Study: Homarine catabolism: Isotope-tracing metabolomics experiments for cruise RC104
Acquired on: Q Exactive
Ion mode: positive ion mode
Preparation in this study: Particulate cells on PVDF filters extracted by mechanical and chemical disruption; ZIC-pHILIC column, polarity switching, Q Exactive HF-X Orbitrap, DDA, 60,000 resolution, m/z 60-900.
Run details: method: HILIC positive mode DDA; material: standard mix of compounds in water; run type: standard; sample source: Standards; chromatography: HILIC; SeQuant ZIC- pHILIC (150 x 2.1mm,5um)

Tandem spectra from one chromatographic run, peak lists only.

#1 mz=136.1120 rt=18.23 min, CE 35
136.1121:100 121.0886:2

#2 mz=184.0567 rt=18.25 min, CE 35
156.0078:100 137.9973:86 161.0407:59 179.0239:53 155.0068:41 117.0512:41 135.0616:38 136.9965:30 161.0133:30 118.0352:28 179.0511:26 136.0456:25 143.0301:21 178.0227:14 161.0590:14 119.9877:14 143.0484:10 100.0247:9

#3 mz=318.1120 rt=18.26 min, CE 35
313.1064:100 290.0903:73 295.0957:73 248.0436:45 254.0331:24 270.0645:21 272.0798:21 288.0747:17 318.1117:16 230.0331:16 272.0435:15 219.0170:11 268.0484:9 201.0067:8 286.0598:6 219.0285:5 146.0662:4 128.0558:4

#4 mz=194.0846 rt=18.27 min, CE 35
194.0846:100 72.0815:66 135.0441:49 123.0113:21 58.0659:11 171.0613:7 71.0736:6 147.0806:5 148.0455:4 102.0402:3 141.0218:3 166.0563:3 148.8848:2 107.0494:2 63.9540:2 52.8946:2

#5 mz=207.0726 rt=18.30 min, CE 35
143.0303:100 161.0410:44 100.0248:33 118.0352:23 166.0467:19 120.0142:17 204.7710:12 82.0146:12 198.9714:11 78.9827:9 53.9720:8 181.9812:8 76.0128:8

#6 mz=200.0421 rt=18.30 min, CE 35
177.0262:100 154.0102:72 159.0157:66 135.9997:53 194.9870:38 150.9765:26 132.9659:14 153.0095:14 134.9991:13 182.0318:11 176.9809:9 135.9920:9 152.9741:9 159.0082:9 99.9711:9 200.0423:8 168.9866:8 153.9735:7

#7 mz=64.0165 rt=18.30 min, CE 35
55.3227:100

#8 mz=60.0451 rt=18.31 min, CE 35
60.0452:100 60.0645:63 60.0582:22

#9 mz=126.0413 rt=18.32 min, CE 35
102.0223:100 120.0326:88 121.0151:85 103.0257:77 101.0253:67 121.0360:66 119.0356:39 118.0351:13 120.0144:13 103.0193:12 100.0249:12 84.0118:12 85.0514:12 126.0410:11 103.0046:10 79.0112:9 70.0332:9 79.0831:8

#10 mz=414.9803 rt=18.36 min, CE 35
214.1760:100 251.9811:26 119.0860:17 214.1635:13 274.9961:13 233.9702:11 344.8848:9 202.2407:7 192.9536:6 345.2734:6 170.9044:6 121.1558:6 56.0549:6 211.9823:6 137.0321:6

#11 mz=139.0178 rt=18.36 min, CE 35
56.9656:100 134.0126:16 116.0026:14 97.9918:14 90.1143:8 106.8556:8 60.0733:7 63.0450:7 67.9054:7

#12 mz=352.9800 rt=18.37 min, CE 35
215.2286:100 192.9898:91 211.0000:72 216.0051:70 234.0162:62 215.2157:28 239.0213:19 326.8850:13 76.0876:12 205.2360:11 217.1656:11 309.8746:10 251.8876:10 75.9845:10

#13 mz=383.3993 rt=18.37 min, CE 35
266.9569:100 290.9239:27 248.9466:26 193.1333:26 267.9590:24 69.9673:24 308.9345:24 358.0875:24 227.0206:23 107.1369:20 286.9355:20

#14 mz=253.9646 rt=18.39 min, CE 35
212.9383:100 230.9489:96 248.9466:59 253.9647:14 224.8289:5 221.7710:4 85.0537:4 50.9882:4 52.0242:3

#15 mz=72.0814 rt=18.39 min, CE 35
72.0815:100 55.0550:14 57.0581:4 53.0393:1

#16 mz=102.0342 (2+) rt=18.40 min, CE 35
60.9585:100 79.0185:59 56.9656:53 88.0237:42 74.0972:31 97.0080:31 67.5106:22 74.0608:14 76.5157:12 58.0658:10 120.0237:8 90.5265:8 70.0132:7 99.5316:7 84.0814:5 120.0330:5 72.4728:4 63.9758:4

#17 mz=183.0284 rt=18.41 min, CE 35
155.0069:100 136.9964:77 178.0229:48 160.0123:29 154.0102:5 135.9998:5 118.9862:4 183.0283:4 110.0715:3 153.0095:3 166.1341:2 134.9990:2 176.0253:2 177.0261:1 135.9919:1 160.0626:1 157.0112:1

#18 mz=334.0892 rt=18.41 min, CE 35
288.0575:100 306.0682:62 311.0733:17 270.0480:9 304.0532:9 329.0844:8 286.0419:8 301.9760:6 272.7862:5 88.9194:4 131.8616:4 311.1875:4 187.0087:3 199.8822:3 72.0795:3 78.9761:3 75.9531:3

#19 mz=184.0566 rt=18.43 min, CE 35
156.0078:100 137.9973:74 161.0408:62 179.0239:55 155.0069:42 117.0512:35 135.0614:32 161.0133:32 136.9964:30 118.0352:29 179.0512:24 136.0455:23 143.0303:23 143.0486:11 161.0588:10 100.0247:10 178.0231:9 160.0124:8

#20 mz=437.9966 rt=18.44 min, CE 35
274.9598:100 318.9507:25 379.0219:25 70.0416:23 129.9688:22 185.9327:21 62.0212:18 62.0658:18 62.0033:18

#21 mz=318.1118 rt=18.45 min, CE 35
313.1064:100 295.0958:71 290.0905:70 248.0435:46 254.0331:24 270.0642:21 288.0748:19 272.0799:16 230.0331:16 318.1121:14 272.0439:14 219.0172:10 268.0485:8 201.0068:5 286.0595:5 128.0558:4 146.0661:4 293.0816:2

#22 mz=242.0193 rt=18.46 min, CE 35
195.9880:100 213.9986:79 219.0040:44 237.0148:34 218.9667:32 217.2312:30 194.9874:18 212.9982:14 151.9776:9 172.1165:6 218.0032:5 174.9561:4 108.9474:4 194.8488:4 77.1033:4 73.9256:3

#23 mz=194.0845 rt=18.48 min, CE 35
194.0847:100 72.0815:65 135.0441:50 123.0112:22 58.0659:14 171.0616:11 147.0805:5 149.0597:5 71.0736:5 148.0451:4 189.0721:3 107.0495:3 141.0216:3 59.0499:3 102.0406:2 55.0103:2 174.0793:2 59.9372:2

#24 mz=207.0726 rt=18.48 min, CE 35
143.0303:100 100.0250:32 161.0407:26 118.0350:20 120.0143:16 166.0457:10 161.0594:9 198.9704:8 79.0813:8 119.9924:7 53.0793:7 180.9880:7 57.9649:7 143.1583:6 64.0309:6

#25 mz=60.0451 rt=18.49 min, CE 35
60.0452:100 60.0645:62 60.0582:21

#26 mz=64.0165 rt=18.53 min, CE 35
54.2287:100 59.7659:86

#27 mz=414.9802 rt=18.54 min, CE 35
220.0786:100 119.0857:85 251.9799:66 220.0656:48 216.0055:38 233.9702:35 174.7966:33 180.1752:30 187.9402:28 395.7599:27 200.0586:27 185.0202:25

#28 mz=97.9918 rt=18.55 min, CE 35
56.9656:100 74.9759:1

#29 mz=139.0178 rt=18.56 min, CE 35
56.9656:100 116.0020:23 97.9918:22 134.0125:20 77.1080:6 56.0353:6

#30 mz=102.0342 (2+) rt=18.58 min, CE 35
60.9585:100 79.0185:54 56.9656:50 88.0238:34 97.0081:34 74.0971:28 67.5107:23 76.5158:17 74.0606:12 58.0659:11 70.0133:9 120.0239:9 90.5264:6 58.5053:5 72.0814:4 120.0326:4 78.9977:4 88.2027:4

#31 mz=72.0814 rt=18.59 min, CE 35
72.0815:100 55.0550:13 57.0581:4

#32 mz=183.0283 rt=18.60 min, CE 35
155.0069:100 136.9964:79 178.0228:50 160.0123:33 154.0102:5 135.9997:4 110.0716:4 118.9861:4 183.0283:4 134.9989:3 153.0096:3 166.1337:2 135.9921:2 160.0626:2 176.0253:1 117.9812:1 177.0259:1 142.0518:1

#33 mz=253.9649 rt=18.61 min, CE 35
212.9383:100 230.9486:85 248.9465:53 253.9646:13 220.7619:13 242.2869:4 83.0089:4 245.0414:4

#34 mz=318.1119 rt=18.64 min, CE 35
313.1064:100 290.0904:86 295.0959:76 248.0437:49 254.0330:21 270.0644:19 288.0744:18 272.0797:16 318.1122:15 272.0438:14 230.0333:14 219.0175:9 268.0484:9 286.0591:6 201.0067:6 277.0858:3 128.0557:3 146.0662:2

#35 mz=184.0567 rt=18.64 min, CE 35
156.0077:100 137.9973:94 161.0407:69 179.0238:56 155.0069:42 135.0616:41 117.0512:40 161.0133:38 136.9964:37 118.0351:35 136.0454:31 179.0511:27 143.0301:23 178.0225:14 100.0249:11 143.0486:10 160.0125:10 119.9877:8

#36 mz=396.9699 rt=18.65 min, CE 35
216.1173:100 192.9896:62 216.0057:56 211.0001:53 216.1042:50 239.0219:33 370.8992:31 234.0167:28 326.8870:22 272.9231:20 313.8424:17 269.8661:17 350.4310:17 315.1237:17 174.0383:15 93.1161:14

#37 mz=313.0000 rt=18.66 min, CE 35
176.0255:100 158.0148:67 91.0548:58 199.0414:47 134.9992:33 153.0091:31 149.0236:21 181.0311:21 289.9259:14 307.9380:13 271.9305:11 289.9418:11 286.9066:10 304.9179:10 301.9983:9 238.0116:7 292.9785:7 232.9819:7

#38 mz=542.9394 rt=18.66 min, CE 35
250.9794:100 291.9605:82 467.3300:58 327.3577:58 60.9895:56 168.1782:54 423.0856:51 71.9794:49 168.0918:48 221.7727:47 117.0170:46

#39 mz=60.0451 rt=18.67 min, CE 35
60.0452:100 60.0645:63 60.0582:20

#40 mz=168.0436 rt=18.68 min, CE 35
145.0277:100 102.0223:81 120.0326:62 163.0381:33 122.0119:32 140.0223:13 168.0437:12 84.0119:9 125.0378:6 163.0203:6 143.0484:5 104.0016:4 78.0225:3 127.0173:3 140.0037:3 101.0255:3 144.0310:3 100.0247:2

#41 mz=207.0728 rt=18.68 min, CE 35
143.0303:100 100.0248:38 161.0407:35 118.0352:25 166.0463:11 120.0145:11 66.9195:10 82.0143:10 75.9556:8

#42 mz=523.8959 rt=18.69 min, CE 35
272.9619:100 203.1975:24 145.0839:23 61.9994:23 157.8442:23 61.9849:22 151.9198:22 62.0740:21

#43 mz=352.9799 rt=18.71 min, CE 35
215.1133:100 211.0002:81 216.0055:71 192.9897:68 234.0159:47 239.0210:27 215.1007:20 339.0655:9 108.0984:9 190.7833:9 93.0699:9

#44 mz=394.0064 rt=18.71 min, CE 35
274.9596:100 211.0007:34 278.0622:32 192.9892:31 228.1637:31 185.1023:27 225.8569:25 101.8533:24 61.9991:24 300.8591:23 70.1006:23 62.0062:22

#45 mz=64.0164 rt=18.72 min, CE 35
52.6755:100 51.2072:99 53.3108:99 54.9322:97 57.4968:89 58.9429:88

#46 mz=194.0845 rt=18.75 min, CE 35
194.0846:100 72.0814:60 135.0441:49 123.0112:23 58.0659:11 171.0613:7 71.0736:5 147.0804:5 141.0217:3 166.0561:3 59.0499:3 148.0455:3 102.0406:3 149.0600:3 107.0495:2 86.0333:2 104.0560:2

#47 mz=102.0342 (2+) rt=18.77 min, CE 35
60.9584:100 79.0185:48 56.9656:46 97.0081:44 88.0238:37 74.0971:28 67.5106:17 74.0607:13 120.0238:12 58.0659:8 90.5264:8 76.5157:7 99.5316:6 70.0133:5 78.9977:5 120.0330:4 72.0814:4 72.4222:3

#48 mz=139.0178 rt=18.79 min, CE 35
56.9655:100 116.0020:24 97.9917:19 134.0125:8 95.9864:7 134.0733:6

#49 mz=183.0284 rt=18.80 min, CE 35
155.0068:100 136.9963:82 178.0228:51 160.0123:34 135.9997:4 110.0716:4 154.0102:4 153.0096:4 183.0281:4 118.9861:4 134.9989:3 166.1339:2 160.0627:2 135.9919:2 177.0262:1 117.9813:1 142.0519:1 142.0019:1

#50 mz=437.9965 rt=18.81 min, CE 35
274.9590:100 220.0735:41 220.0858:31 204.8298:22 90.8754:19 174.2037:19 275.1207:18 79.0881:18 172.0267:17 88.1175:16 335.1764:16

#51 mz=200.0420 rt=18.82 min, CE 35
177.0263:100 159.0156:67 135.9998:56 154.0102:54 150.9762:21 194.9870:18 200.0422:17 134.9990:17 153.0092:13 152.9739:13 132.9658:11 117.9815:10 135.9917:9 134.0124:8 158.0148:8 99.9709:7 176.0259:6 176.9511:6

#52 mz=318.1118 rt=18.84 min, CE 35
313.1064:100 295.0959:73 290.0904:71 248.0437:47 254.0329:25 288.0747:19 270.0644:18 272.0799:17 318.1121:15 272.0435:14 230.0330:14 268.0485:11 201.0073:7 219.0172:6 286.0596:4 277.0858:4 128.0558:4 293.0804:3

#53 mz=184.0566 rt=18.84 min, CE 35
156.0077:100 137.9973:88 161.0406:56 179.0238:52 117.0511:41 155.0069:37 135.0615:36 161.0133:32 179.0511:32 118.0351:31 136.0455:28 136.9964:27 143.0300:20 161.0589:14 143.0482:13 100.0249:11 178.0232:10 119.9874:7

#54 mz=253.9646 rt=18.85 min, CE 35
230.9486:100 212.9382:87 248.9469:58 253.9646:13 208.9669:5 226.9886:5 141.8683:4 52.0209:3

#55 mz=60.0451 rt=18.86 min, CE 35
60.0451:100 60.0645:58 60.0582:20

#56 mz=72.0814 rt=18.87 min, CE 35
72.0814:100 55.0550:13 57.0581:5

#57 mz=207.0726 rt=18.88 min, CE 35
143.0300:100 100.0247:32 161.0407:29 166.0457:16 198.9705:15 120.0142:13 118.0350:11 179.0061:9 98.0053:7 67.0811:7

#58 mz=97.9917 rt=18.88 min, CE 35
56.9655:100 74.9759:1

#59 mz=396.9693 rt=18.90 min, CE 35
214.1824:100 214.1692:73 216.0058:50 192.9893:47 210.9997:35 234.0159:29 239.0213:20 326.8876:14 219.8274:14 370.8960:14 147.9468:12 176.1129:11 365.1365:11 79.1021:10 195.8465:10

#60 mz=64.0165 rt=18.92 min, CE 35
59.1100:100 55.8159:97 56.4812:94

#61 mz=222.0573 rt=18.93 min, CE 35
176.0254:100 199.0414:26 158.0147:7 194.0358:6 175.9917:5 198.9711:4 58.0658:4 107.0495:4 178.1224:3 153.0092:3 134.9989:3 166.0861:3 157.9815:2 222.0574:2 179.7922:2 181.0309:2 126.8372:2 155.1650:2

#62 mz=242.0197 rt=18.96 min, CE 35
195.9878:100 213.9984:90 219.0037:45 218.9664:35 237.0154:34 194.9874:16 212.9982:16 151.9773:11 133.9670:7 242.0193:6 193.9907:6 210.9651:5 174.9936:5 64.0287:5 150.9769:5 158.9526:5 226.9809:5 62.0004:5

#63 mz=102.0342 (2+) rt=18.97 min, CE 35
60.9584:100 79.0185:69 56.9656:50 97.0081:40 88.0237:40 74.0972:27 67.5106:23 74.0607:13 76.5158:12 120.0238:11 70.0132:10 58.0658:10 90.5264:9 120.0326:8 76.2197:4 70.0003:3 58.7045:3 73.0351:3

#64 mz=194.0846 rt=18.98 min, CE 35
194.0847:100 72.0815:75 135.0442:51 123.0112:26 58.0658:9 171.0615:8 71.0735:6 141.0215:5 189.0724:5 147.0804:4 149.0600:3 176.0701:2 59.0498:2 62.0724:2

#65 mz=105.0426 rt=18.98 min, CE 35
90.9424:100 103.0546:98

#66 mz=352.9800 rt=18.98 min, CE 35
192.9893:100 211.0002:78 216.0055:74 234.0158:51 239.0217:32 226.9858:13 134.0553:11 134.1125:9 110.8432:9

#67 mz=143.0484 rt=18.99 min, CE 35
120.0239:100 120.0326:50 97.0081:37 102.0224:37 136.0455:37 118.0351:29 137.9978:24 138.0341:22 100.0247:22 100.1125:17 60.9584:16 117.0512:13 106.9101:12

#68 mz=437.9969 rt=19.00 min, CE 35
274.9599:100 370.8740:20 113.0445:19 89.0603:19 429.4081:19 161.0307:16 150.0067:16

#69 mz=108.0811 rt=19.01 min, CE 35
108.0811:100 69.0608:2 61.9360:2

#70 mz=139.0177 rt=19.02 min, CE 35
56.9656:100 97.9917:18 116.0021:14 134.0124:12 82.9384:8 66.9438:7 77.0869:7 55.0780:7 75.9393:6

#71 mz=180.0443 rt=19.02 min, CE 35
134.9989:100 153.0094:96 176.0254:52 158.0149:35 116.9886:8 98.9782:1

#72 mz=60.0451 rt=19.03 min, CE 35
60.0451:100 60.0645:57 60.0582:20

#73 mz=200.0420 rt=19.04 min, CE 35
177.0263:100 154.0102:68 159.0158:58 135.9998:53 194.9867:38 150.9764:30 132.9662:16 152.9738:14 134.9989:14 153.0094:13 134.9636:12 134.0128:12 200.0426:11 176.0256:11 117.9816:10 158.0148:9 57.0706:8 135.9918:8

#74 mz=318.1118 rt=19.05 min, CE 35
313.1063:100 290.0904:85 295.0958:79 248.0437:53 254.0331:25 270.0643:24 272.0797:19 288.0741:18 230.0330:15 272.0434:15 318.1119:12 219.0175:10 268.0488:9 286.0594:7 201.0064:7 128.0557:3 293.0798:3 277.0851:2
